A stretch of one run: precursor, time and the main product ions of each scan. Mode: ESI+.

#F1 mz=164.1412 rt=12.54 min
135.1048 100
134.0963 81
149.1227 28
136.1081 28
120.0855 24
164.1440 22
150.1234 20
118.0657 17
148.1141 11
115.0540 11
162.1343 11
146.0928 10
82.0077 9
119.0691 9
121.0879 8
121.1126 8
149.0884 8
130.9345 7
106.0632 7
123.1051 7
132.0779 6
137.0482 4

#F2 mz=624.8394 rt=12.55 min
226.9522 100
216.9241 38
218.9185 25
336.9252 20
200.9536 19
140.9620 18
158.9595 18
294.9381 17
253.1062 16
354.8918 14
265.9684 14
355.1453 14
227.9483 13
285.9375 13
346.9458 13
352.9023 13
337.9305 13
563.2902 12
283.1070 12
404.9016 12
284.9140 12
366.9472 11

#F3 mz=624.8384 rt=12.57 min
226.9508 100
158.9634 56
216.9237 33
352.8922 24
149.0217 22
268.9314 21
227.9415 19
336.9263 19
405.2278 19
218.9174 18
355.1389 18
362.9143 17
197.9773 16
425.2603 16
452.2027 16
570.8638 16
289.9195 15
622.4307 15
217.9408 15
200.9520 14
298.9105 14
340.3542 13

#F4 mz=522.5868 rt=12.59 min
522.5938 100
270.3128 6
226.9500 5
520.5745 3
169.0520 3
177.0866 3
205.9150 3
265.9590 3
200.9474 3
230.9224 3
337.1590 3
405.9078 3
371.9543 3
452.4255 2
135.0088 2
174.9427 2
331.1817 2
520.3228 2
243.0917 2
518.9794 2
502.8263 2
377.1848 2

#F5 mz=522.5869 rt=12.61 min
522.5918 100
158.9689 5
366.9092 4
200.9539 4
295.1574 4
226.9501 4
270.3156 4
413.2749 4
227.9600 4
271.0793 4
380.2021 4
293.0720 3
298.9235 3
387.1605 3
265.1745 3
385.1816 3
461.2053 3
350.2718 3
516.8331 3
263.9670 3
265.9691 3
520.5679 3

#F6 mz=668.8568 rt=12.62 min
226.9511 100
362.9279 74
498.8970 35
499.9079 31
294.9384 26
158.9680 25
566.8828 20
634.8730 18
266.9566 18
466.2081 18
430.9091 17
309.2022 17
268.9569 16
295.9546 16
326.3107 16
434.8962 16
431.9152 15
568.9022 15
396.9090 15
472.8908 15
567.8917 15
462.8736 15

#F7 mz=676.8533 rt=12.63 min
226.9505 100
336.9271 66
404.9118 59
362.9247 40
200.9527 38
270.9785 38
378.8959 21
566.8930 18
227.9542 18
461.3553 17
339.1285 16
430.9179 15
447.8872 15
472.9011 15
582.8798 15
265.9630 14
533.9578 14
216.9193 13
276.9353 13
638.8459 13
269.9666 13
242.9246 12

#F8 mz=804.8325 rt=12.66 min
226.9512 100
566.8887 33
362.9300 28
599.0444 21
431.9156 20
692.8607 19
638.8572 19
218.1790 19
430.9133 19
465.2288 18
624.9496 18
228.9533 17
193.0880 17
397.9894 17
159.9637 16
294.9370 16
295.1548 16
332.9165 16
394.8986 16
498.9074 16
634.8749 16
801.4120 16

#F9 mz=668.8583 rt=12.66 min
226.9519 100
362.9309 40
566.8951 25
430.9081 22
158.9649 20
294.9416 19
634.8613 19
227.9512 15
379.9006 15
151.1429 14
638.8773 14
466.2208 13
270.9768 13
666.5353 13
313.0153 12
465.3574 12
646.8600 12
242.9313 12
363.9315 12
463.2176 11
467.2698 11
553.3546 11

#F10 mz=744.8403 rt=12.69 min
472.9043 100
404.9131 47
362.9296 32
226.9512 30
473.8995 25
540.9001 25
498.9146 24
679.4546 21
430.9169 21
310.1461 17
469.9295 17
242.9258 16
542.9265 16
227.9583 16
536.8892 16
401.9465 16
626.8384 15
336.9256 15
144.9279 14
265.9688 14
537.9114 14
385.2463 13

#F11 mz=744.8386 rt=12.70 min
336.9268 100
404.9146 53
265.9626 30
135.0045 28
430.9158 28
200.9512 27
226.9533 26
379.9173 24
129.9901 19
401.9299 19
409.1230 19
515.8889 18
582.8851 18
376.0041 17
655.8342 17
242.9377 16
269.0292 16
176.9785 16
298.9137 15
362.2360 15
270.9749 14
337.9300 14

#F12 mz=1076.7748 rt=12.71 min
226.9500 100
430.9099 42
362.9219 24
294.9297 21
158.9607 19
242.9217 14
770.8380 13
566.8810 13
1019.3662 12
598.8975 11
279.1239 11
739.0494 11
748.7819 11
227.9604 11
666.8325 10
702.8731 10
942.6111 10
1060.7815 10
599.7063 10
634.8586 10
638.3384 10
743.9592 10

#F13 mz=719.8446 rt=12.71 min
226.9520 100
447.8997 32
158.9637 30
515.8902 28
243.9421 23
430.9133 22
540.8925 21
362.9277 20
430.9233 18
499.9132 18
446.8820 17
582.7169 15
378.9106 14
242.9372 14
666.8634 14
309.9942 13
513.9470 13
336.9350 13
522.6460 13
239.9592 13
537.9250 13
542.4998 12

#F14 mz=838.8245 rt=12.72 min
430.9117 100
226.9505 80
362.9245 47
294.9388 22
498.8983 19
566.8843 18
227.9495 10
432.9245 9
431.9113 9
158.9619 8
399.2316 7
499.9048 7
635.9207 6
200.9533 6
563.3315 6
130.0942 6
663.8792 6
228.0830 6
450.9918 6
837.2271 6
770.8408 5
232.8900 5

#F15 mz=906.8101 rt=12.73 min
430.9109 100
498.8952 67
362.9265 52
226.9510 43
634.8488 41
158.9629 31
566.8777 29
294.9413 25
364.9370 13
200.9477 12
567.8686 12
363.9242 11
617.5317 11
338.6664 10
216.9453 10
647.8401 10
705.5195 10
431.9657 9
899.8214 9
242.9211 9
702.8411 9
378.9025 9

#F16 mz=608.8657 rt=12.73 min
200.9507 100
226.9489 38
129.9875 16
139.0390 11
605.3765 11
135.0019 11
136.0073 11
197.9760 11
337.9269 10
265.9580 10
254.9496 10
498.8892 10
158.9610 9
177.1264 9
257.0767 9
242.9216 9
230.9201 9
362.9117 9
201.9476 9
270.9708 9
270.9919 9
266.0111 9

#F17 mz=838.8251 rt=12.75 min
430.9158 100
226.9521 95
362.9271 88
498.9038 56
294.9414 38
566.8859 26
770.8521 12
431.9238 10
352.8991 10
490.8788 9
634.8766 8
466.2176 8
389.3468 8
499.9029 7
499.9418 7
158.9656 7
651.8896 7
600.7470 7
566.2294 7
363.9191 6
702.8501 6
160.9675 6

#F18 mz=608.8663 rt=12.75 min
200.9526 100
226.9533 66
336.9272 66
158.9663 30
265.9677 30
402.9048 22
515.8771 21
201.9630 19
270.9766 19
334.9539 19
405.9385 19
544.5293 19
437.2051 16
591.3599 16
174.9385 16
242.9257 16
362.9315 16
263.1155 15
405.9008 15
430.9124 15
256.9698 15
266.9743 15

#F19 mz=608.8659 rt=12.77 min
336.9289 100
200.9545 79
404.9214 52
226.9516 38
265.9622 30
158.9633 23
270.9837 19
268.9584 19
362.9386 18
195.0681 16
434.9028 15
249.1597 14
363.9438 14
472.9156 13
243.9442 13
379.9171 11
338.9505 11
562.8297 11
353.0840 11
309.9883 10
394.9985 10
469.9292 10

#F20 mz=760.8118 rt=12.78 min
226.9495 100
420.8951 30
430.9147 29
158.9640 28
216.9214 23
284.9740 18
352.8959 17
354.9004 16
353.0522 15
295.9357 15
472.8848 15
379.9119 15
218.9195 14
333.1934 14
362.9231 14
209.0755 13
608.8717 13
502.8831 13
269.9482 12
288.0597 12
353.9297 12
227.9522 12

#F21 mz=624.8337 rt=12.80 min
226.9511 100
200.9531 35
158.9642 33
216.9229 32
135.0002 22
286.9051 20
285.1146 17
362.9377 17
135.0580 17
480.8412 16
276.9366 16
225.1361 15
188.9951 15
357.1450 15
443.3009 14
340.3363 14
502.8911 14
336.9291 14
353.1133 14
150.9792 13
217.9382 12
226.9883 12

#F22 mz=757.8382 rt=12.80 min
226.9546 100
488.8764 25
352.8979 24
566.8937 23
619.5244 23
158.9637 22
362.9232 21
294.9446 16
393.2988 15
337.9248 15
620.5112 15
635.8682 15
623.0759 15
291.1445 14
555.0183 14
755.4548 14
430.9267 14
581.0570 13
624.8158 13
498.9047 13
463.2693 13
472.8968 13

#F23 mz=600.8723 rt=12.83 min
226.9515 100
362.9217 50
430.9138 45
158.9633 31
200.9534 28
294.9411 21
498.9130 15
265.1404 14
336.9192 13
326.8922 12
134.9982 12
394.9116 12
354.0384 11
598.3704 11
499.8886 11
396.8810 11
500.8992 10
566.9059 10
427.8513 10
566.8644 10
270.9826 10
465.2386 10

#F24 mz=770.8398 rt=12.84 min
226.9528 100
362.9297 49
430.9157 39
294.9380 17
566.8937 15
431.9233 14
227.9560 11
363.9253 9
498.8994 9
295.9428 8
499.9082 7
634.8907 6
158.9630 6
160.9651 6
228.9537 6
598.8712 6
653.9529 5
135.0029 5
381.2997 5
427.2343 5
710.6296 5
218.9153 5

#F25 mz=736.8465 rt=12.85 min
226.9520 100
566.8870 50
430.9148 37
634.8756 30
498.9023 30
702.8704 26
362.9305 25
158.9660 23
224.0898 19
174.9466 19
191.1082 18
432.9267 16
522.5934 16
639.8558 16
556.8734 15
603.2722 15
734.3857 15
489.8877 14
243.9507 14
263.1190 13
294.9334 13
599.8846 13

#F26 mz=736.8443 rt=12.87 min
226.9520 100
362.9224 46
430.9107 45
158.9671 43
498.9042 33
530.8671 29
363.9211 27
228.9509 24
242.9257 22
566.8993 21
443.2724 20
487.1688 20
200.9545 20
352.9008 20
294.9374 19
420.8857 19
478.3361 18
599.8401 18
431.9024 17
523.6019 17
227.9492 17
435.2722 16

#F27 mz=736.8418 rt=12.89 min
226.9524 100
294.9437 53
158.9644 42
430.9156 34
336.9267 31
362.9292 30
634.8663 29
498.9123 27
498.8866 25
228.9480 22
702.8806 22
651.8320 21
500.9171 19
327.0033 18
90.9739 18
707.8521 17
265.9681 17
502.8789 17
295.1523 17
718.8336 17
394.8682 16
462.8679 16

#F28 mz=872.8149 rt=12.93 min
226.9493 100
362.9254 56
634.8567 32
566.8953 31
566.5969 23
598.8527 22
702.8507 22
789.3159 20
838.8942 19
227.9484 19
542.9125 19
868.8778 19
294.9420 18
805.8230 17
739.1306 17
235.1283 16
251.1292 16
666.8172 16
158.9601 16
432.9113 15
761.0634 15
499.9000 14

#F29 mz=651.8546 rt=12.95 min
226.9522 100
294.9352 39
216.9234 31
200.9504 27
174.9379 26
649.3876 23
158.9648 22
363.9349 21
135.0016 20
310.1554 18
472.9012 18
129.9901 17
242.9309 17
362.9234 17
624.8345 17
311.9174 17
159.9610 16
336.9193 16
557.8481 16
90.9735 15
332.9416 15
379.9034 15

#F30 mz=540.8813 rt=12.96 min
200.9530 100
135.0019 26
265.9673 23
158.9642 23
226.9525 18
294.9303 18
129.9859 17
243.9466 17
538.4011 16
298.9174 15
197.9774 15
242.9436 14
539.3343 14
315.0395 14
310.9342 13
133.9822 13
300.3160 13
480.8276 12
537.6025 12
425.2194 12
201.9600 11
200.9850 11

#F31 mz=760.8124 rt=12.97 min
226.9518 100
362.9319 36
216.9223 36
352.8976 27
420.8861 23
158.9641 19
200.9491 15
294.9326 14
421.8925 14
422.8692 14
336.9307 13
614.9005 13
353.9773 13
430.9180 13
469.9408 12
486.9873 12
227.9606 11
265.9568 11
445.3686 11
406.9203 11
490.9006 11
642.1359 11

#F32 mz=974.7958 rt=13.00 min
430.9147 100
226.9513 71
566.8837 68
498.8976 54
362.9246 47
634.8736 24
702.8698 22
567.8905 22
158.9627 16
770.8220 14
431.9278 14
635.8755 14
770.8641 14
226.7847 13
582.8676 11
325.0983 11
286.9155 10
926.7944 10
159.9715 10
608.8909 10
605.9088 10
294.9384 9

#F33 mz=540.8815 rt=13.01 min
200.9535 100
226.9499 36
158.9655 20
273.0074 18
150.1271 17
507.8218 16
272.9121 16
378.9128 16
132.9846 16
229.2911 16
337.0659 16
107.9691 15
297.2516 15
133.9825 14
406.9012 14
410.1997 14
336.9290 13
202.9606 13
327.2152 13
294.9366 13
479.1587 13
503.7712 13

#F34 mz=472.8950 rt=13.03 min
200.9518 100
158.9677 42
471.2696 23
471.3263 20
129.9865 20
405.3230 19
274.0654 19
48.9524 18
442.3195 18
205.0841 15
132.9852 15
202.9606 15
288.8823 14
375.2010 14
135.0039 13
346.3085 13
251.1217 13
310.0738 13
132.9669 12
217.1235 12
319.1918 11
471.2393 10

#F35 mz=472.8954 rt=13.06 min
200.9557 100
158.9676 43
471.3742 42
135.0013 26
129.9890 26
428.3273 25
259.0461 24
172.9291 23
202.9525 23
210.9948 23
243.9550 21
471.2791 20
226.9571 19
123.0391 18
130.9849 17
167.1035 17
330.8854 16
310.9195 15
466.9299 12
132.9625 11
348.9697 11
269.1233 9

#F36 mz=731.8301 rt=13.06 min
226.9527 100
430.9166 28
158.9657 23
216.9208 19
566.8866 16
729.5060 15
498.9067 13
271.1185 12
524.9012 12
352.9030 11
291.0925 11
362.9266 11
445.3601 11
422.8749 10
469.9329 10
556.9045 10
531.1161 10
692.8469 10
462.8679 9
693.8521 9
381.2939 9
556.8609 9

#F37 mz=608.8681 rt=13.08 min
200.9543 100
226.9526 44
336.9283 17
201.9512 11
158.9711 10
362.9304 9
150.1328 8
256.9615 7
268.9538 7
446.9064 6
404.9203 6
200.7891 6
366.9169 6
378.9006 6
270.9718 5
310.9226 5
106.9506 5
174.9526 5
539.3108 5
135.0034 5
296.9343 5
327.1451 5

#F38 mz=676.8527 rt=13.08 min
200.9534 100
336.9306 50
226.9530 42
158.9628 16
362.9297 14
201.9504 13
430.9121 13
338.9315 10
310.9246 9
406.9195 8
243.9566 8
544.8712 8
650.8630 7
393.2857 7
309.2475 6
653.7672 6
472.9174 6
174.9420 6
129.9867 6
330.8741 6
319.2632 5
349.3263 5

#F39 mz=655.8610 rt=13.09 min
226.9553 100
158.9636 42
472.9067 40
430.9126 33
362.9273 23
336.9366 22
608.8916 21
404.9213 20
566.8872 19
295.1195 18
200.9528 17
276.9457 16
294.9295 16
540.8940 16
502.8736 13
401.9415 12
227.9630 11
339.0475 11
522.1639 11
619.8206 11
227.0558 11
427.7215 11

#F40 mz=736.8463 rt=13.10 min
226.9528 100
430.9148 67
362.9306 35
566.8937 22
498.9040 20
634.8876 17
158.9649 16
294.9391 15
702.8608 13
472.8981 8
381.2975 8
227.9573 6
395.9142 6
377.2467 5
295.9265 5
523.5785 5
462.8742 5
489.8715 5
394.8971 5
540.9011 5
532.8499 5
443.1525 4

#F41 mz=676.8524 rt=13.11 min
200.9532 100
336.9272 66
226.9534 27
362.9374 13
242.9259 12
378.9189 12
404.9149 11
338.9279 10
472.9104 9
158.9630 9
265.9610 9
582.8735 8
337.9317 6
430.9108 6
294.9380 6
365.2980 6
201.9481 5
458.8874 5
90.9932 5
244.9252 5
344.8654 5
393.2773 5

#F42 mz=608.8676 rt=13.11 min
200.9536 100
226.9529 35
158.9664 17
336.9269 15
268.9365 6
362.9309 5
383.9089 4
369.2532 4
159.9671 4
243.9373 4
174.9382 4
340.9038 4
605.8967 4
202.9571 3
442.8844 3
301.0911 3
443.9028 3
308.8832 3
323.1363 3
418.8646 3
357.0642 3

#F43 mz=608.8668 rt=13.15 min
200.9527 100
336.9278 23
226.9543 21
158.9634 15
404.9133 6
201.9588 5
242.9205 5
430.9109 4
227.9549 4
265.9707 4
200.9860 4
333.0912 3
430.9435 3
491.4074 3
268.9481 3
315.1142 3
378.9042 3

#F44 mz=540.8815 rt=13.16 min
200.9534 100
226.9521 15
158.9655 12
201.9570 7
310.9356 6
227.9639 6
174.9545 5
475.3281 5
399.8859 5
446.9120 4
202.9589 4
296.9290 4
132.9799 4
256.9248 4
332.8515 4
226.1167 4
242.9245 4
337.9322 4
211.0915 3
242.9750 3
468.8290 3
106.9684 3

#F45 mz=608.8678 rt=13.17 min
200.9529 100
226.9508 27
336.9255 17
158.9648 12
201.9586 9
310.9182 9
202.9574 7
266.9248 7
270.9830 7
378.9269 7
271.1161 5
331.1431 5
250.1526 5
402.8358 5
140.1423 4
433.2471 4
252.0985 4
363.9314 4
294.9428 4
434.8918 4
446.9198 4
228.9563 4

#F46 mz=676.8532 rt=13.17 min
200.9519 100
336.9267 68
226.9501 47
404.9176 20
158.9614 19
268.9413 12
430.9125 10
498.8988 10
242.9261 8
514.8804 8
378.8927 7
338.9349 7
312.9342 6
359.1634 6
403.2513 6
90.9736 6
385.9915 6
321.1553 5
405.9149 5
620.8120 5
447.9091 5
227.9570 5

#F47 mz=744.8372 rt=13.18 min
226.9517 100
336.9253 90
404.9148 53
200.9507 49
158.9661 48
362.9269 25
446.9010 23
268.9513 21
540.9005 20
430.9077 20
378.9064 16
359.9710 12
472.8972 12
498.9137 12
571.7822 12
310.9272 12
473.9158 12
238.9062 11
337.9227 11
276.9341 11
383.3101 11
440.9027 11

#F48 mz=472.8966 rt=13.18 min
200.9515 100
158.9655 55
310.9302 19
174.9556 18
123.0424 13
140.0669 13
181.0875 12
137.0542 12
314.9265 12
134.9977 11
266.9033 11
226.9510 11
201.0640 10
247.9541 10
197.0795 9
431.0503 9
201.9454 9
309.1716 9
470.2558 9
253.2025 8
330.8462 8
260.8856 8

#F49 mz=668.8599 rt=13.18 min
226.9541 100
430.9112 57
362.9262 54
158.9656 30
634.8748 23
398.8929 18
424.9005 16
462.8963 14
294.9352 14
466.8893 14
566.8891 13
430.9718 12
309.1296 11
566.8752 11
627.2352 11
427.3108 11
498.9071 11
258.9092 11
567.8799 10
262.9373 10
383.1971 9
494.7078 9

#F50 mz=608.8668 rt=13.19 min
200.9526 100
226.9538 20
201.9551 15
294.9341 9
288.9229 8
336.9255 7
334.9025 7
158.9642 6
268.9418 6
360.9010 5
468.8186 5
106.9519 5
330.9191 5
277.9621 5
340.9279 5
487.3044 5
249.1562 5
538.8499 5
444.8752 4
402.8778 4
272.9152 4
418.8706 4

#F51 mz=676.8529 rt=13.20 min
200.9533 100
336.9263 48
226.9513 30
158.9676 25
404.9127 13
272.9448 13
378.9149 12
362.9239 11
294.9399 11
576.9532 11
566.8777 11
430.9195 10
288.9284 9
305.9018 9
273.9420 9
428.8721 9
246.9464 9
508.8760 8
512.8615 8
174.9541 8
201.9568 7
292.8893 7

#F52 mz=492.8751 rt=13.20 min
220.9338 100
288.9213 25
248.9363 21
158.9616 18
226.9546 15
422.8623 13
197.0826 13
394.2429 12
217.9324 12
90.9756 11
458.7487 11
106.9519 11
222.9259 11
225.8863 11
260.8957 11
447.1224 10
162.9479 10
203.1155 10
350.8901 10
289.9099 10
219.0886 9
210.9296 9

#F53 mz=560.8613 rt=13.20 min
288.9217 100
220.9358 51
200.9519 23
221.9464 21
226.9488 19
289.9234 17
158.9610 15
350.8897 13
230.9303 12
296.9256 12
426.8549 10
235.9107 10
197.0771 10
281.1598 10
368.9034 9
271.8970 9
559.3405 9
227.9581 9
331.9118 9
385.9022 9
216.9359 9
347.8972 8

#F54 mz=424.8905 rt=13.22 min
220.9345 100
90.9757 34
244.9055 25
278.9154 25
356.0256 22
321.2060 20
214.9199 20
288.9262 20
191.1024 19
309.0149 19
238.9499 18
206.9313 16
312.8224 16
158.9814 16
123.0405 15
148.9517 14
336.1642 14
232.9294 14
310.8999 14
158.9638 13
221.1054 13
238.9253 12

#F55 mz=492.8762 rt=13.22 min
220.9350 100
288.9232 68
350.8884 19
218.9239 14
374.2053 12
287.1955 12
221.9393 11
193.1244 11
340.8878 11
226.9487 10
302.9160 10
158.9660 10
239.9477 10
450.8465 10
232.9370 10
466.8580 10
251.1363 9
90.9757 9
407.2547 9
408.7815 9
334.8810 9
433.2731 9

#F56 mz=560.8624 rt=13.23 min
288.9221 100
220.9347 55
530.8237 17
243.9317 14
378.8859 14
354.8948 13
221.9407 12
356.9258 12
255.1227 12
222.9404 12
391.8404 12
432.8299 11
534.9906 11
210.9269 11
351.8733 11
528.8218 11
158.9655 11
194.9374 10
227.9551 10
346.8775 10
210.9009 10
306.8950 10

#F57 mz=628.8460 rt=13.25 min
288.9240 100
158.9672 29
220.9391 27
226.9513 25
424.9002 19
221.9377 18
243.9409 17
382.1001 17
506.8536 17
267.1173 17
418.8749 17
291.8992 15
515.8995 15
424.9454 15
254.0747 15
546.8395 15
434.8693 14
336.9235 14
262.9176 13
310.8647 13
472.9147 13
238.9437 13

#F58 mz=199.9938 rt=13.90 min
158.9708 100
140.9603 92
176.9792 60
122.9471 55
138.9520 48
174.9749 45
156.9595 43
120.9526 34
168.9665 30
101.9498 29
115.9629 24
117.0682 23
119.9650 21
176.9342 20
117.9355 20
115.9789 19
113.9636 18
156.9379 18
142.9318 17
183.9299 17
96.9360 17
157.9767 17

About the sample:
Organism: Acropora yongei
Instrument: maXis
Preparation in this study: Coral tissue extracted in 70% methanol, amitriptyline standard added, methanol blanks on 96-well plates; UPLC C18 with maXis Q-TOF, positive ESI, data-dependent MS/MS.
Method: C18 UPLC, positive ESI, maXis Q-TOF
Extract: 70% methanol
Material: coral tissue extract
Study: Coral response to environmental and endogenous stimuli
